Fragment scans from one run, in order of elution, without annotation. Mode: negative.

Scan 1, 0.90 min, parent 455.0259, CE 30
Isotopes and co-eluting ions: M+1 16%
346.0908 999
319.0822 430
80.9168 112
233.0462 54
221.0458 38
373.1029 35

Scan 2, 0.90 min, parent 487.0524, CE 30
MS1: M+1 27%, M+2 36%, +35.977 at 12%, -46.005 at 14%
78.9188 999
221.0473 443
235.0506 420
80.9167 384
234.0397 348
112.0412 332
405.1300 284
159.0563 257
157.0392 177
251.1982 174
156.0632 166
359.0847 148
203.0806 89
229.0881 71

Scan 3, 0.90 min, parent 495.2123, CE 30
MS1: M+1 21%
80.9166 999
78.9182 35

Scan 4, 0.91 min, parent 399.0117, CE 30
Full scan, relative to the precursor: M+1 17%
80.9171 999
143.0252 728
100.0032 709
200.0476 350
349.2593 346
78.9207 190
271.0510 185
244.0362 181
138.0580 143
156.0648 141
219.0785 140
124.0420 135
173.0307 82
126.0535 80
170.0346 77
157.0406 74
172.0500 70
347.2599 66
271.0343 63
134.0150 58
241.1738 46
367.2658 45

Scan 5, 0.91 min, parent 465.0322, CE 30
80.9174 999
78.9202 285
210.0348 77
185.0463 72
156.0646 59
208.0270 51
224.0925 44
215.0435 43
283.2664 40
258.0580 38
99.0095 35
138.0600 35
182.0434 32
112.0189 31

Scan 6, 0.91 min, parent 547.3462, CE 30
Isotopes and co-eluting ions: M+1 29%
547.3492 999
332.1512 48
422.1737 31
403.2630 28
279.0716 24
288.1658 16
196.0395 15
112.0413 14
111.0065 12
279.1192 12
520.3262 11
164.0076 9
421.2702 8
152.9980 7
421.2558 7
229.0106 7
520.3038 5

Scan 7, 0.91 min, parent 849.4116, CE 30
753.5583 999
755.5714 146
80.9162 75
78.9186 70

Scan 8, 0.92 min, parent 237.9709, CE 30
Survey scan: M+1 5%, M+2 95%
78.9193 999

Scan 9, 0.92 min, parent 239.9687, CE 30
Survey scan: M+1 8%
80.9169 999

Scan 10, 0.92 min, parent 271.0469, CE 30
80.9171 999
78.9200 117

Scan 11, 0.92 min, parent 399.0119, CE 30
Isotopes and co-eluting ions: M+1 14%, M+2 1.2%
80.9166 999
143.0230 804
100.0029 733
200.0433 386
271.0442 311
349.2623 256
244.0357 227
156.0648 205
124.0396 201
78.9189 181
219.0723 135
170.0354 133
173.0332 124
205.0104 100
226.0743 89
157.0365 81
133.0410 81
210.0101 74
293.1696 74
110.0231 68
117.0471 67
152.0345 66

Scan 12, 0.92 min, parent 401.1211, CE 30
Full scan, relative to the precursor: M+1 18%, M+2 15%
151.0249 999
80.9165 214
78.9167 46
187.0253 30

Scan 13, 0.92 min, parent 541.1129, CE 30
78.9194 999
227.0226 784
336.1154 409
165.0618 229
290.1039 203
80.9175 160
175.1160 118

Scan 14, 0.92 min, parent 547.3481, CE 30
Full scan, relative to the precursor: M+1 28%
547.3481 999
422.1736 51
332.1520 30
403.2545 26
279.1132 23
332.1367 18
279.0765 18
474.2970 14
421.2645 13
111.0087 12
152.9972 11
267.2754 10
314.1302 9
520.3422 9
403.2384 8
288.1674 7
112.0400 7
196.0375 7
279.1378 6
520.3038 6
80.9147 6

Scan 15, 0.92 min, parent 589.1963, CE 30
78.9187 999
547.3453 359
464.3077 110
562.3852 97
547.3798 72
244.0783 64
177.0354 55
80.9147 46

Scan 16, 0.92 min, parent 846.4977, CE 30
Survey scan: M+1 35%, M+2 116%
752.5582 999
846.4999 155
750.5467 142

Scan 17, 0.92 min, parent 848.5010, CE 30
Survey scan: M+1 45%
752.5582 999
754.5719 156
848.5032 90
303.2289 33

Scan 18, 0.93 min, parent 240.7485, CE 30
80.9173 999
78.9180 297

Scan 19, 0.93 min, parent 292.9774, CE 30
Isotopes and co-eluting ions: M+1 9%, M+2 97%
78.9188 999

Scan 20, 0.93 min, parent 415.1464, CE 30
78.9189 999
80.9169 320
295.1816 81
327.2106 38
294.1664 36

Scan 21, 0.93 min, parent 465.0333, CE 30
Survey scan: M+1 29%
80.9169 999
78.9187 584
156.0674 184
226.0713 101
185.0401 80
258.0546 67
248.0576 53
247.0685 53
224.0950 50
117.0178 45
113.0610 45
226.0355 38
210.0497 36
112.0153 36

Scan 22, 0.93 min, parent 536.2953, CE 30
536.3000 999
156.0644 368
393.2361 106
375.2274 41
124.0408 38
240.0257 36
377.2436 34
152.9929 33
129.0211 32
78.9572 22
286.0461 20
164.0307 18
227.0267 18
534.5953 16
375.2144 14

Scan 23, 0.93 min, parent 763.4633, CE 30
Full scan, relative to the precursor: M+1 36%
763.4628 999
761.0379 6

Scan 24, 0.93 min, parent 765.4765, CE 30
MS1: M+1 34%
765.4808 999
763.4691 9

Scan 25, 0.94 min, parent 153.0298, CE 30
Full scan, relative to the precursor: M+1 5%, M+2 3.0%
42.0003 999

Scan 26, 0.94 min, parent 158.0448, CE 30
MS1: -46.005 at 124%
78.9200 999
61.9948 332

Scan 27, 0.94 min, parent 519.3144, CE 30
519.3173 999
279.0797 92
492.3075 76
375.2283 68
78.9189 40
151.0526 38
239.2350 38
393.2203 19
517.6697 17
80.9174 15
223.0581 14
196.0425 13
196.0631 13
283.2564 13
487.2995 13
393.2523 11
152.9915 9

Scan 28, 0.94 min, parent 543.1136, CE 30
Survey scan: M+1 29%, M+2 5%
80.9155 999
78.9181 213
516.3088 202
169.0516 173
180.0594 167
229.0137 161
346.0824 149
289.1827 121
246.1176 84
228.9926 81
112.0382 75
543.1169 41

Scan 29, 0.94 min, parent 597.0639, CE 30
78.9186 999
248.0592 718
392.1012 626
80.9183 574
112.0386 305
346.1083 260
123.0103 258
279.0540 249
346.0900 208
250.0752 206
265.1060 182
277.0971 155
373.0849 144
373.1053 108
346.0712 104
227.0172 84
156.0639 70
204.0176 53
517.1638 42
301.2096 32

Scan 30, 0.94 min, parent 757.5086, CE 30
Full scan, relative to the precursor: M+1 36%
757.5131 999
240.0235 8
755.0917 8
657.5157 6

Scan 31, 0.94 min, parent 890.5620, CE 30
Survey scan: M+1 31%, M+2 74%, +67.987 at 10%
890.5673 999
794.5712 155
796.5650 106
757.5212 90
78.9193 72
331.2591 35
796.5985 24
80.9163 19
757.4823 16

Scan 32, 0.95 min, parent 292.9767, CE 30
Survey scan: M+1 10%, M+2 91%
78.9188 999

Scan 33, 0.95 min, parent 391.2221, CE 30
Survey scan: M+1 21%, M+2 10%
255.2316 999

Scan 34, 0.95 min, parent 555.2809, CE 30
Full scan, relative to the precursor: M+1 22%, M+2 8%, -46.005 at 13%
555.2845 999
555.3561 9

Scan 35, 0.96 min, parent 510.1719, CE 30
156.0657 999
185.0423 76
112.0164 73
124.0398 65
110.0271 54
408.2357 52
227.0167 49
210.0385 44
152.9920 32

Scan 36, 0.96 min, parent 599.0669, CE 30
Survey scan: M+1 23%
248.0539 999
392.1040 959
564.3366 623
80.9162 352
123.0080 314
394.1141 242
250.0779 193
204.0288 167
564.2886 139
137.0217 114
279.0581 81
227.0177 73
328.0831 71
421.2646 60
202.0102 55
282.0362 49
250.0602 46
553.1356 46
235.0589 45
78.9183 35

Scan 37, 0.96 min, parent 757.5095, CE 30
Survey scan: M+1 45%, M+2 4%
757.5123 999
614.4636 11
521.2716 7
755.0987 5

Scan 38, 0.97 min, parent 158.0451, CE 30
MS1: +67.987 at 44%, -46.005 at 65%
78.9203 999
61.9937 295

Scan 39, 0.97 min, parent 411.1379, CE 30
156.0637 999
124.0395 261
275.0631 185
321.1080 88
405.2696 85
231.0781 81
319.0900 72
129.0186 71
172.0392 61
112.0405 61
178.0501 59
78.9173 51
96.0064 48
232.0632 47
188.0724 46
89.0249 42
138.0192 42
42.0004 42
321.1330 40
144.0382 32
248.9729 32
303.9123 31

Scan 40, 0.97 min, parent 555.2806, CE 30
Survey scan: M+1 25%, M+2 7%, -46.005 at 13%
555.2831 999
225.0059 10

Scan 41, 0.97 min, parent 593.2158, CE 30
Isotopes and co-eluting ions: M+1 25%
80.9167 999
78.9191 164
227.0201 108
566.3453 79
555.2803 67
566.3209 34
555.3145 34
156.0664 33

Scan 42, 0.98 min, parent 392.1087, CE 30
142.0502 999
256.2348 378
149.0338 298
177.0296 138
112.0415 114
223.0687 94
182.0424 76
255.2301 55
106.0290 44
377.2382 43
65.9970 32

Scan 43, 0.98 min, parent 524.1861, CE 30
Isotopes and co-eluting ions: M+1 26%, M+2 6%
156.0659 999
124.0398 93
250.0724 92
331.2619 67
524.1900 47

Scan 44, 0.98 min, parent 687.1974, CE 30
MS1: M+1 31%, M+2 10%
561.2458 999
687.1984 361
80.9165 90
563.2459 65
561.2915 63
660.4556 32

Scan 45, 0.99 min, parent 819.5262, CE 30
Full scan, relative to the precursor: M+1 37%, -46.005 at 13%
819.5256 999
725.5236 15
151.0490 7
744.5363 6

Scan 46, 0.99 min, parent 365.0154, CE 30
347.2572 999
80.9166 81

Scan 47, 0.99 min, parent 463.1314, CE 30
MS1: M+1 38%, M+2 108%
78.9184 999
80.9167 75
227.1990 43

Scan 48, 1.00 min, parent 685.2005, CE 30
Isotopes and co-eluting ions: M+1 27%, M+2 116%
561.2479 999
685.2037 488
78.9195 147
605.2640 49

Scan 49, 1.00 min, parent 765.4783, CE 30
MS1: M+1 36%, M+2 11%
765.4788 999

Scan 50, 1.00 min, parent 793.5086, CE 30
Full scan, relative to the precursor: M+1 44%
793.5089 999
765.4763 67
227.0225 5

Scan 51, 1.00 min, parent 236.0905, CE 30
227.0217 999
65.9994 539
96.9569 386
80.9151 352
59.9708 280
164.0543 77
67.0048 74
149.0619 74
91.0268 57

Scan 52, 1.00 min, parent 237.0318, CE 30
65.9985 999
78.9180 270
112.0397 148
151.1094 90
79.9552 87
59.0157 47
80.9230 44

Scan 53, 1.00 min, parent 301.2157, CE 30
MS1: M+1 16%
203.1727 999
80.9154 630
60.9740 547
59.0162 404
78.9180 389
87.0068 327
65.9964 142

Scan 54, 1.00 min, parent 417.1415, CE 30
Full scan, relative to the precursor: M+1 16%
80.9157 999
227.0178 126
228.0265 123
78.9182 84
281.2476 44

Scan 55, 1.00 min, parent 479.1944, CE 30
78.9185 999
80.9167 450
148.0097 40
227.0231 39
149.0059 32

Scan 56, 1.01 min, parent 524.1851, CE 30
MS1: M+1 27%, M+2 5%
156.0657 999
124.0396 174
250.0720 117
331.2636 81
335.2211 59
524.1797 42

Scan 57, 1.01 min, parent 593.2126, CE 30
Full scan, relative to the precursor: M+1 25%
80.9159 999
566.3351 301
227.0231 137
566.3761 131
78.9189 105
395.2517 82
516.3075 50

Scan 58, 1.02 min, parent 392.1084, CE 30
142.0515 999
256.2318 989
149.0351 826
177.0284 289
223.0686 238
112.0393 185
255.2330 84
123.0086 83
65.9974 64
78.9179 54
182.0406 50
176.0671 46
137.0260 44
204.0300 41
110.0238 39
121.0424 39
170.0449 37
150.0215 35
196.0593 31
189.0138 30

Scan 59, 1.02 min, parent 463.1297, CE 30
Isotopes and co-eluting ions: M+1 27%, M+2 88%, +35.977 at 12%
78.9184 999
80.9181 56
227.1991 44

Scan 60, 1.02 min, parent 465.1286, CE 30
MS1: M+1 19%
80.9168 999
156.0641 115
185.0433 48
112.0186 37

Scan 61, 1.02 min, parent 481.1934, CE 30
80.9164 999
347.2532 69
148.0074 68
387.2386 42
78.9191 40
89.0229 40
336.2367 39
126.0589 36
159.0311 34
365.2595 30

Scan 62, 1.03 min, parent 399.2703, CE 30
347.2561 999
156.0661 362
124.0394 315
365.2655 128
78.9181 120
222.0706 87
212.0553 56
210.0119 56
184.0566 54
126.0562 54
80.9166 52
112.0402 49

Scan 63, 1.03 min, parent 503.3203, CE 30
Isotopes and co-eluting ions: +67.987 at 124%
476.3093 999
421.2678 224
421.2825 98
267.2757 42
208.0396 41

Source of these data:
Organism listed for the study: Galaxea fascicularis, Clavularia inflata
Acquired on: ABI Sciex 6600 TripleTOF
Study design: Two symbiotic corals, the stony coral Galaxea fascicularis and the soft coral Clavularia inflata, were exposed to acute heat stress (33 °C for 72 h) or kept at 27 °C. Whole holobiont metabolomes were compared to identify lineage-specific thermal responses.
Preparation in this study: Frozen holobiont ground, extracted with methanol/acetonitrile/water (2:2:1), dried, reconstituted in acetonitrile/water; HILIC (BEH Amide) LC-MS/MS on TripleTOF 6600, IDA, positive and negative modes.
Method: HILIC, negative mode
Treatment: control (27 °C)
Material: whole coral holobiont
Time: 72 h
Project: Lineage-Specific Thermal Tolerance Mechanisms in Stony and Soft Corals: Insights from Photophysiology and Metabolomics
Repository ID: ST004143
